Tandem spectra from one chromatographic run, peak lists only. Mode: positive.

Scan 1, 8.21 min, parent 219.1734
67.080 <6%>; 71.023 <5%>; 95.131 <8%>; 121.016 <29%>; 123.103 <16%>; 125.042 <6%>; 135.075 <33%>; 149.028 <18%>; 159.140 <13%>; 163.061 <36%>; 164.094 <4%>; 177.069 <33%>; 177.865 <5%>; 191.173 <11%>; 201.148 <30%>; 203.067 <100%>; 204.144 <9%>.

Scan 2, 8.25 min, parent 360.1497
91.043 <8%>; 97.135 <7%>; 118.910 <12%>; 123.972 <6%>; 132.072 <43%>; 138.148 <11%>; 141.061 <6%>; 147.015 <7%>; 183.083 <3%>; 191.060 <11%>; 217.086 <8%>; 241.037 <3%>; 255.183 <74%>; 268.933 <4%>; 272.170 <16%>; 282.956 <6%>; 286.093 <6%>; 287.313 <9%>; 304.955 <6%>; 311.052 <100%>; 314.220 <11%>; 318.748 <4%>; 331.137 <3%>; 332.082 <12%>; 342.183 <31%>; 343.114 <71%>; 345.336 <18%>.

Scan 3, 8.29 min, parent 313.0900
91.038 <6%>; 107.052 <18%>; 109.049 <4%>; 207.032 <24%>; 208.032 <17%>; 209.029 <48%>; 210.011 <3%>; 211.008 <9%>; 223.027 <25%>; 224.027 <22%>; 225.041 <63%>; 226.043 <43%>; 227.004 <4%>; 227.039 <100%>; 229.019 <4%>; 241.038 <29%>; 242.038 <24%>; 243.034 <62%>.

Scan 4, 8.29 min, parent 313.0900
73.081 <3%>; 88.992 <4%>; 91.032 <3%>; 175.112 <4%>; 195.165 <8%>; 207.207 <24%>; 208.009 <22%>; 209.025 <51%>; 209.906 <4%>; 211.056 <5%>; 223.056 <28%>; 224.035 <22%>; 225.053 <100%>; 226.152 <3%>; 226.926 <20%>; 241.271 <6%>; 241.949 <3%>; 243.068 <11%>; 243.953 <3%>; 269.272 <3%>; 271.140 <5%>; 281.247 <7%>.

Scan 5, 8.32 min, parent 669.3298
181.026 <17%>; 245.094 <7%>; 283.109 <11%>; 313.120 <28%>; 369.182 <100%>; 383.198 <3%>; 501.144 <4%>; 557.206 <53%>; 613.268 <96%>; 669.331 <46%>.

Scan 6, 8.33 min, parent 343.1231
101.108 <19%>; 111.984 <15%>; 209.197 <18%>; 225.824 <16%>; 262.888 <100%>; 275.302 <18%>; 282.242 <39%>.

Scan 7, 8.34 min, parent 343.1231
83.107 <12%>; 94.028 <8%>; 117.095 <6%>; 126.106 <9%>; 131.012 <5%>; 151.087 <8%>; 169.087 <5%>; 196.852 <11%>; 209.195 <11%>; 223.086 <9%>; 225.196 <8%>; 243.125 <48%>; 250.920 <8%>; 255.192 <27%>; 263.171 <23%>; 265.291 <17%>; 269.125 <9%>; 273.193 <18%>; 283.311 <26%>; 285.132 <23%>; 295.356 <10%>; 297.217 <4%>; 302.138 <4%>; 307.108 <12%>; 311.156 <16%>; 320.684 <16%>; 325.265 <100%>; 326.201 <14%>.

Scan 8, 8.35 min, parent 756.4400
229.861 <3%>; 538.338 <6%>; 655.255 <3%>; 658.392 <5%>; 669.283 <100%>; 671.344 <4%>; 696.136 <4%>; 713.598 <4%>; 738.732 <11%>; 739.378 <25%>; 747.438 <8%>.

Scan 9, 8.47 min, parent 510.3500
183.999 <25%>; 198.129 <5%>; 452.358 <5%>; 492.332 <100%>; 493.400 <8%>.

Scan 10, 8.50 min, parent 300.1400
97.971 <6%>; 123.029 <8%>; 125.042 <10%>; 139.139 <3%>; 164.976 <5%>; 172.051 <3%>; 196.926 <4%>; 210.009 <6%>; 217.116 <5%>; 225.277 <4%>; 226.004 <6%>; 227.154 <4%>; 239.110 <5%>; 241.136 <8%>; 245.156 <8%>; 258.278 <5%>; 264.078 <26%>; 266.325 <5%>; 268.292 <12%>; 269.325 <9%>; 272.304 <18%>; 282.270 <100%>; 283.230 <64%>; 300.136 <82%>.

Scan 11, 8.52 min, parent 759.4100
184.073 <10%>; 241.062 <8%>; 245.093 <12%>; 371.198 <6%>; 401.208 <100%>; 402.211 <5%>; 701.356 <37%>; 702.359 <3%>.

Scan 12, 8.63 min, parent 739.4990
219.065 <27%>; 303.069 <16%>; 521.243 <100%>; 549.130 <4%>; 619.394 <4%>; 641.366 <4%>; 683.353 <3%>; 721.326 <8%>.

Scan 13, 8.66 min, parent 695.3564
115.857 <4%>; 147.063 <4%>; 150.848 <3%>; 184.073 <100%>; 185.077 <8%>; 267.125 <4%>; 274.959 <3%>; 356.120 <3%>; 357.143 <4%>; 417.188 <18%>; 613.409 <16%>; 657.176 <4%>; 674.683 <4%>; 677.897 <3%>; 681.897 <3%>.

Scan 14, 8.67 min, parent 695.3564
184.003 <67%>; 185.083 <18%>; 415.125 <12%>; 417.176 <45%>; 437.286 <14%>; 438.082 <18%>; 439.083 <15%>; 504.211 <18%>; 505.396 <12%>; 546.564 <15%>; 553.207 <13%>; 601.364 <12%>; 605.367 <13%>; 609.997 <25%>; 613.311 <71%>; 619.217 <13%>; 632.338 <15%>; 634.594 <18%>; 635.244 <85%>; 636.481 <24%>; 637.238 <26%>; 660.300 <13%>; 661.295 <15%>; 663.168 <13%>; 675.199 <13%>; 676.503 <31%>; 677.388 <100%>; 678.400 <20%>.

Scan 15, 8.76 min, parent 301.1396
240.233 <4%>; 245.078 <1%>; 301.143 <100%>.

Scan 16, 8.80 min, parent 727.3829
265.148 <6%>; 411.192 <7%>; 415.108 <6%>; 416.171 <6%>; 458.214 <7%>; 479.230 <6%>; 541.216 <6%>; 547.168 <7%>; 567.295 <10%>; 569.617 <8%>; 597.594 <15%>; 607.004 <7%>; 613.419 <7%>; 617.437 <6%>; 624.274 <6%>; 639.605 <10%>; 640.314 <6%>; 642.459 <18%>; 665.488 <10%>; 667.476 <13%>; 668.371 <19%>; 669.296 <100%>; 693.864 <8%>; 695.481 <6%>; 697.319 <7%>; 700.253 <7%>; 709.354 <30%>; 710.548 <9%>.

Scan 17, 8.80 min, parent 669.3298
181.026 <18%>; 189.031 <3%>; 227.047 <3%>; 245.094 <8%>; 283.109 <12%>; 313.120 <31%>; 339.172 <3%>; 369.182 <100%>; 383.198 <4%>; 501.144 <4%>; 557.206 <53%>; 613.268 <94%>; 669.331 <44%>.

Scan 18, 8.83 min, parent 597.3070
219.217 <5%>; 301.268 <4%>; 317.306 <5%>; 319.353 <9%>; 325.296 <3%>; 349.178 <3%>; 371.331 <6%>; 387.140 <8%>; 404.352 <6%>; 419.349 <6%>; 435.291 <5%>; 437.210 <4%>; 441.232 <5%>; 455.095 <4%>; 467.151 <5%>; 495.719 <5%>; 497.446 <5%>; 537.325 <9%>; 539.209 <9%>; 541.406 <5%>; 544.399 <6%>; 552.843 <4%>; 560.545 <7%>; 561.547 <9%>; 565.278 <44%>; 578.452 <49%>; 579.425 <100%>; 580.425 <10%>.

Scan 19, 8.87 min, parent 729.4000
91.896 <36%>; 92.003 <48%>; 96.966 <38%>; 114.102 <35%>; 197.057 <49%>; 203.063 <40%>; 250.113 <41%>; 279.069 <36%>; 281.074 <38%>; 285.166 <34%>; 302.699 <39%>; 312.710 <37%>; 329.025 <34%>; 354.650 <38%>; 363.172 <79%>; 419.234 <100%>; 476.358 <38%>; 575.345 <60%>; 593.365 <61%>; 640.118 <45%>.

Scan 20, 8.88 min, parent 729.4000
644.184 <4%>; 669.433 <3%>; 670.445 <10%>; 671.288 <100%>; 711.461 <4%>.

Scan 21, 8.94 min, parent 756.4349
475.288 <6%>; 476.119 <11%>; 488.527 <6%>; 525.197 <8%>; 531.285 <6%>; 585.330 <10%>; 613.265 <13%>; 619.828 <7%>; 635.284 <18%>; 636.346 <8%>; 639.355 <7%>; 651.546 <6%>; 653.239 <6%>; 656.180 <12%>; 658.430 <81%>; 669.383 <100%>; 671.194 <50%>; 680.571 <10%>; 687.363 <6%>; 693.293 <6%>; 696.225 <8%>; 697.456 <28%>; 698.400 <16%>; 699.326 <8%>; 713.443 <43%>; 737.493 <7%>; 738.535 <25%>; 739.477 <7%>.

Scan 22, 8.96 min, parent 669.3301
181.026 <18%>; 245.094 <8%>; 283.109 <11%>; 313.120 <31%>; 369.182 <100%>; 383.198 <3%>; 501.144 <4%>; 557.206 <53%>; 613.268 <95%>; 669.331 <45%>.

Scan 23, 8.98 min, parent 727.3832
184.149 <10%>; 280.172 <11%>; 309.080 <7%>; 327.207 <15%>; 344.901 <7%>; 369.154 <7%>; 383.223 <10%>; 409.187 <14%>; 421.192 <11%>; 433.063 <7%>; 547.237 <6%>; 591.251 <8%>; 597.122 <10%>; 607.070 <11%>; 629.263 <13%>; 642.187 <33%>; 658.344 <7%>; 664.139 <9%>; 667.240 <37%>; 669.264 <100%>; 670.241 <8%>; 680.767 <7%>; 691.614 <10%>; 697.423 <7%>; 699.000 <9%>; 709.435 <23%>; 710.568 <9%>; 718.366 <7%>.

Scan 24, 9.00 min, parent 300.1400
83.014 <5%>; 105.961 <4%>; 114.139 <3%>; 132.020 <3%>; 137.084 <6%>; 168.114 <3%>; 212.062 <5%>; 217.031 <4%>; 218.949 <5%>; 222.088 <7%>; 225.272 <3%>; 226.110 <4%>; 239.933 <3%>; 243.227 <6%>; 245.036 <3%>; 253.157 <6%>; 264.220 <14%>; 268.055 <4%>; 282.234 <56%>; 283.231 <100%>.

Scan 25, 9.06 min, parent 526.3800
104.107 <45%>; 105.110 <14%>; 184.073 <100%>; 185.077 <38%>; 186.078 <27%>; 508.366 <14%>; 526.377 <34%>.

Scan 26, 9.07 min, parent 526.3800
183.995 <22%>; 185.007 <9%>; 185.998 <5%>; 506.356 <4%>; 507.317 <28%>; 508.306 <100%>.

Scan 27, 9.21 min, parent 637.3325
165.031 <15%>; 241.063 <7%>; 297.125 <12%>; 337.024 <5%>; 353.188 <100%>; 393.087 <11%>; 469.114 <3%>; 525.167 <19%>; 525.230 <20%>; 581.223 <38%>; 581.291 <76%>.

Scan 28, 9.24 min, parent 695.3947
353.187 <15%>; 581.278 <32%>; 637.341 <100%>; 695.395 <14%>.

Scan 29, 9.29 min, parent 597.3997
219.174 <100%>; 565.384 <5%>.

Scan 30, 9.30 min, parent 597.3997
219.126 <100%>; 579.339 <21%>; 580.245 <13%>.

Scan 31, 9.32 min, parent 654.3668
569.174 <7%>; 594.270 <8%>; 595.545 <3%>; 596.398 <4%>; 598.202 <3%>; 636.677 <10%>; 637.325 <100%>.

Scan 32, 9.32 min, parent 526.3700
104.107 <26%>; 105.110 <9%>; 133.086 <3%>; 167.980 <25%>; 184.073 <54%>; 185.077 <21%>; 186.078 <14%>; 465.235 <100%>; 483.247 <5%>; 508.365 <9%>; 526.377 <23%>.

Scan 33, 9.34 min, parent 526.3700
183.987 <5%>; 184.992 <4%>; 327.249 <3%>; 465.184 <100%>; 466.198 <6%>; 508.322 <51%>; 509.324 <12%>.

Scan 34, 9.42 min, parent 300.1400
110.148 <6%>; 112.033 <4%>; 113.126 <5%>; 123.036 <5%>; 136.998 <4%>; 140.145 <6%>; 144.849 <11%>; 152.086 <10%>; 168.064 <8%>; 171.163 <7%>; 179.231 <10%>; 210.065 <3%>; 214.995 <4%>; 217.179 <3%>; 241.164 <3%>; 242.808 <8%>; 244.155 <24%>; 245.089 <11%>; 264.219 <27%>; 265.288 <5%>; 266.280 <6%>; 282.196 <50%>; 283.189 <100%>.

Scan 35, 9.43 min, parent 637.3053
165.031 <3%>; 337.023 <8%>; 353.187 <17%>; 393.086 <17%>; 469.117 <4%>; 525.178 <37%>; 581.240 <100%>; 581.324 <4%>.

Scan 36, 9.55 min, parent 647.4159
313.225 <16%>; 358.170 <11%>; 367.338 <45%>; 373.233 <11%>; 425.278 <12%>; 443.308 <12%>; 487.248 <29%>; 511.014 <19%>; 517.598 <13%>; 527.334 <28%>; 544.291 <28%>; 545.387 <100%>; 547.208 <33%>; 559.326 <14%>; 562.161 <29%>; 563.088 <11%>; 573.178 <12%>; 585.299 <13%>; 587.401 <49%>; 589.089 <66%>; 591.193 <34%>; 598.821 <11%>; 611.499 <22%>; 615.333 <25%>; 628.695 <23%>; 629.429 <97%>; 630.466 <62%>; 638.728 <14%>.

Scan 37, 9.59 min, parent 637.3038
337.042 <24%>; 363.168 <5%>; 371.228 <3%>; 393.059 <74%>; 413.028 <10%>; 449.190 <8%>; 469.111 <18%>; 525.149 <26%>; 581.218 <100%>.

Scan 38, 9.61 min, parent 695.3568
164.846 <29%>; 365.006 <34%>; 382.773 <15%>; 431.224 <14%>; 457.207 <70%>; 462.074 <14%>; 463.361 <13%>; 501.258 <14%>; 505.078 <31%>; 522.000 <18%>; 529.333 <14%>; 557.880 <14%>; 559.301 <14%>; 575.264 <22%>; 597.412 <14%>; 606.546 <37%>; 610.242 <68%>; 620.828 <16%>; 635.281 <23%>; 636.731 <33%>; 637.364 <52%>; 661.486 <47%>; 663.554 <33%>; 675.173 <41%>; 676.524 <38%>; 677.285 <100%>; 678.320 <38%>; 686.260 <25%>.

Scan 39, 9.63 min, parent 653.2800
329.097 <8%>; 385.159 <4%>; 409.063 <6%>; 541.157 <32%>; 597.219 <100%>; 653.282 <89%>.

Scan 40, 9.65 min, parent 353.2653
97.002 <18%>; 109.116 <51%>; 123.033 <42%>; 125.124 <15%>; 139.076 <16%>; 151.005 <56%>; 163.085 <13%>; 165.143 <28%>; 179.143 <21%>; 189.087 <16%>; 191.139 <13%>; 193.165 <50%>; 195.165 <16%>; 199.134 <14%>; 219.247 <25%>; 230.079 <72%>; 235.164 <15%>; 249.259 <14%>; 253.079 <14%>; 273.056 <16%>; 275.217 <13%>; 291.312 <16%>; 293.181 <25%>; 294.303 <16%>; 307.143 <21%>; 317.272 <47%>; 335.272 <100%>; 336.167 <30%>.

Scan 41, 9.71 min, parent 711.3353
181.026 <4%>; 369.182 <100%>; 447.170 <29%>; 621.308 <5%>; 653.333 <6%>.

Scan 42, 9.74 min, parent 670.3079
283.202 <6%>; 306.932 <6%>; 555.340 <7%>; 584.785 <12%>; 606.986 <5%>; 610.384 <4%>; 612.307 <4%>; 614.085 <23%>; 634.712 <4%>; 635.626 <6%>; 651.464 <3%>; 652.587 <18%>; 653.270 <100%>.

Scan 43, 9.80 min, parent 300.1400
97.112 <5%>; 113.928 <6%>; 120.956 <6%>; 123.087 <6%>; 155.014 <7%>; 168.083 <6%>; 187.156 <6%>; 199.175 <8%>; 212.259 <10%>; 240.110 <10%>; 252.263 <5%>; 255.267 <6%>; 259.166 <5%>; 265.027 <5%>; 267.320 <15%>; 269.909 <5%>; 272.277 <9%>; 282.271 <37%>; 283.194 <100%>.

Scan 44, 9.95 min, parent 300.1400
114.022 <5%>; 118.932 <3%>; 148.055 <3%>; 223.251 <4%>; 229.096 <3%>; 240.253 <9%>; 258.112 <10%>; 265.261 <6%>; 272.231 <10%>; 282.210 <14%>; 283.166 <100%>; 284.088 <6%>; 297.885 <4%>.

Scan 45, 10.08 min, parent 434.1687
237.031 <26%>; 385.050 <100%>; 416.920 <25%>.

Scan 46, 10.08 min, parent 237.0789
99.073 <11%>; 104.063 <46%>; 109.138 <12%>; 119.042 <5%>; 123.095 <10%>; 125.102 <4%>; 137.004 <7%>; 163.121 <7%>; 175.192 <9%>; 177.153 <15%>; 179.177 <24%>; 201.225 <3%>; 219.170 <100%>.

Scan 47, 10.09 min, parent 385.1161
149.045 <11%>; 163.060 <100%>; 181.071 <17%>; 237.079 <5%>; 281.051 <25%>; 297.045 <4%>; 299.062 <16%>; 385.117 <3%>.

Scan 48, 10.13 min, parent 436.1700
142.123 <4%>; 163.060 <18%>; 165.057 <10%>; 186.104 <4%>; 237.079 <96%>; 238.079 <40%>; 239.076 <100%>; 274.969 <4%>; 378.167 <5%>; 392.479 <4%>.

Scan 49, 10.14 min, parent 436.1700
237.068 <11%>; 238.083 <3%>; 239.019 <13%>; 386.147 <4%>; 387.010 <100%>; 417.299 <4%>; 418.450 <21%>; 419.132 <14%>.

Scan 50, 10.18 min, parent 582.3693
375.146 <50%>; 431.178 <100%>; 470.291 <8%>; 487.215 <52%>; 526.254 <79%>.

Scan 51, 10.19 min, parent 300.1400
100.933 <9%>; 109.076 <9%>; 114.117 <6%>; 125.058 <8%>; 134.022 <8%>; 155.943 <6%>; 164.960 <4%>; 167.958 <17%>; 172.166 <5%>; 193.026 <5%>; 212.251 <6%>; 225.093 <5%>; 226.023 <11%>; 240.138 <43%>; 241.243 <4%>; 243.009 <9%>; 247.179 <7%>; 254.051 <11%>; 264.225 <5%>; 265.273 <6%>; 271.995 <5%>; 282.173 <50%>; 283.197 <100%>; 283.929 <4%>.

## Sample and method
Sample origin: Homo sapiens
Mass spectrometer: LTQ Velos ETD
Study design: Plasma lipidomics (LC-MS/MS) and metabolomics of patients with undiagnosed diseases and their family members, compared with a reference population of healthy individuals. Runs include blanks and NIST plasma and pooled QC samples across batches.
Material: blood plasma
Clinical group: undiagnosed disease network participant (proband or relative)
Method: LC-MS/MS lipidomics, positive mode
Study: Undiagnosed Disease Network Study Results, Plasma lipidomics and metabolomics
